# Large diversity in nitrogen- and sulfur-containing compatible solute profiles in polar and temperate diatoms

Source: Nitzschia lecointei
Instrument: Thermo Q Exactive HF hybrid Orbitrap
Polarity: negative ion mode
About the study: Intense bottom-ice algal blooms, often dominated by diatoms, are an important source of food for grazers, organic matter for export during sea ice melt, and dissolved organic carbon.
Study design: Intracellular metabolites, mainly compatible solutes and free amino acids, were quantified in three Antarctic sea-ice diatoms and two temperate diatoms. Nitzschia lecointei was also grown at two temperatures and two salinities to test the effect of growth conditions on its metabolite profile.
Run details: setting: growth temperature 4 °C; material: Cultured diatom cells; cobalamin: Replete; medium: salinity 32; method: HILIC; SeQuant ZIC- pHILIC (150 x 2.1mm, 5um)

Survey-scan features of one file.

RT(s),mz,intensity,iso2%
434,74.024,1.1e5,-
434,101.060,1.2e5,-
435,184.822,5.1e5,-
435,60.973,1.7e5,-
435,96.008,1.2e5,-
436,68.013,2.5e5,-
437,227.475,2.0e5,-
437,87.044,1.7e5,-
437,121.028,1.6e5,-
437,471.864,1.6e5,-
438,114.935,5.1e5,-
438,114.019,1.7e5,-
438,81.045,1.7e5,-
438,89.023,1.5e5,-
439,218.896,1.7e5,-
439,254.882,1.6e5,-
439,73.028,1.2e5,-
439,91.021,1.2e5,-
439,101.023,1.0e5,-
440,224.763,2.0e5,-
440,88.003,9.0e4,-
441,299.685,2.4e5,-
442,256.910,2.2e5,-
442,258.908,2.1e5,-
443,114.935,3.4e5,-
443,100.985,1.1e5,-
444,61.017,4.6e5,-
444,222.765,2.6e5,-
445,392.820,1.2e5,-
447,227.479,2.3e5,-
447,86.024,2.0e5,-
447,61.010,1.6e5,-
447,99.019,1.2e5,-
448,91.029,6.1e5,-
448,65.013,5.6e5,-
448,92.024,4.3e5,-
448,145.051,4.1e5,-
448,68.013,3.1e5,-
448,123.055,2.8e5,-
448,110.035,2.5e5,-
448,147.067,2.3e5,-
448,124.051,2.1e5,-
448,196.028,1.8e5,-
448,129.038,1.1e5,-
449,305.679,6.0e5,-
449,60.957,2.8e5,-
449,163.062,2.3e5,-
450,61.027,3.0e5,-
450,61.998,2.1e5,-
451,120.056,3.2e5,-
451,214.080,2.1e5,-
451,84.008,1.5e5,-
451,186.078,1.4e5,-
452,162.066,1.2e5,-
453,304.680,2.6e5,-
453,302.683,2.2e5,-
453,154.505,1.4e5,-
453,366.090,1.1e5,-
454,154.965,1.4e5,-
454,155.037,1.2e5,-
455,133.051,4.5e5,-
455,249.970,3.6e5,-
455,179.844,3.4e5,-
455,157.051,2.5e5,-
455,159.067,2.0e5,-
455,194.981,1.9e5,-
455,115.039,1.4e5,-
455,100.984,1.3e5,-
455,137.940,1.2e5,-
456,254.927,3.3e5,-
456,339.904,2.0e5,-
456,96.976,1.5e5,-
457,176.983,3.4e5,-
457,306.678,1.7e5,-
457,307.678,1.4e5,-
458,134.893,1.8e5,-
458,439.055,1.3e5,-
458,129.038,1.3e5,-
458,101.060,1.1e5,-
458,155.500,1.1e5,-
458,146.024,9.4e4,-
459,60.869,6.2e5,-
459,141.001,1.4e5,-
459,169.098,1.1e5,-
459,96.976,2.1e5,-
459,214.081,2.0e5,-
459,114.019,1.4e5,-
460,130.040,5.0e5,-
460,105.045,4.7e5,-
460,131.035,3.6e5,-
462,65.013,6.1e5,-
462,82.040,5.8e5,-
462,92.024,4.8e5,-
462,68.013,3.5e5,-
462,81.045,3.1e5,-
462,136.051,2.8e5,-
462,257.734,1.9e5,-
462,111.055,1.9e5,-
462,111.019,1.3e5,-
462,160.061,8.2e4,-
463,63.999,1.2e5,-
464,259.732,1.9e5,-
464,151.062,1.7e5,-
464,164.034,1.3e5,-
464,154.505,8.0e4,-
465,61.027,2.9e5,-
465,87.008,9.5e4,-
466,121.051,4.2e5,-
466,90.970,1.7e5,-
467,61.017,5.9e5,-
468,61.036,3.3e5,-
468,61.005,2.2e5,-
468,112.998,1.0e5,-
468,100.985,1.0e5,-
468,61.017,4.0e5,-
468,123.901,2.2e5,-
468,89.023,1.1e5,-
469,60.869,5.7e5,-
469,88.039,1.5e5,-
469,213.784,1.2e5,-
470,131.083,2.0e5,-
470,61.010,1.3e5,-
470,348.870,1.1e5,-
471,74.993,2.8e5,-
474,60.957,3.2e5,-
475,214.079,1.2e5,-
475,88.003,9.6e4,-
476,79.956,5.1e5,-
476,143.107,1.2e5,-
476,73.028,1.0e5,-
476,171.138,9.2e4,-
476,92.024,6.5e5,-
476,120.056,5.7e5,-
476,105.045,5.6e5,-
476,130.040,5.3e5,-
476,65.013,5.2e5,-
476,131.035,5.1e5,-
476,171.067,4.8e5,-
476,136.051,4.7e5,-
476,82.040,4.7e5,-
476,121.051,4.6e5,-
476,134.035,4.4e5,-
476,148.051,4.4e5,-
476,102.055,4.2e5,-
476,82.029,4.0e5,-
476,118.040,3.8e5,-
476,159.067,3.6e5,-
476,123.055,3.6e5,-
476,163.062,3.5e5,-
476,150.067,3.4e5,-
476,133.051,3.3e5,-
476,122.035,2.8e5,-
476,65.997,2.7e5,-
476,138.066,2.2e5,-
476,176.817,1.1e5,-
478,60.869,4.8e5,-
478,154.045,4.4e5,-
478,178.814,1.6e5,-
479,152.995,1.1e5,-
480,96.976,1.7e5,-
480,137.891,1.3e5,-
481,61.027,2.1e5,-
481,61.004,1.5e5,-
484,60.947,3.2e5,-
484,215.129,1.4e5,-
484,92.959,1.0e5,-
485,60.869,5.6e5,-
485,167.836,4.0e5,-
485,92.927,3.1e5,-
485,171.831,3.0e5,-
485,135.894,2.7e5,-
485,61.005,1.7e5,-
485,173.828,1.4e5,-
485,146.045,9.7e4,-
486,132.899,1.3e5,-
486,148.952,1.0e5,-
486,204.086,1.0e5,-
489,162.067,1.4e5,-
489,90.970,1.2e5,-
489,151.062,9.3e4,-
489,87.044,9.1e4,-
489,96.056,7.1e4,-
490,145.051,4.6e5,-
490,171.067,2.4e5,-
490,130.040,2.3e5,-
490,165.019,2.2e5,-
490,175.062,1.7e5,-
490,146.072,1.1e5,-
490,366.090,8.5e4,-
490,283.637,7.1e4,-
491,132.867,6.8e5,-
491,169.833,5.5e5,-
491,91.029,4.7e5,-
491,65.013,4.5e5,-
491,92.024,4.1e5,-
491,120.056,4.0e5,-
491,82.040,3.4e5,-
491,136.051,3.4e5,-
491,94.924,3.2e5,-
491,65.997,3.2e5,-
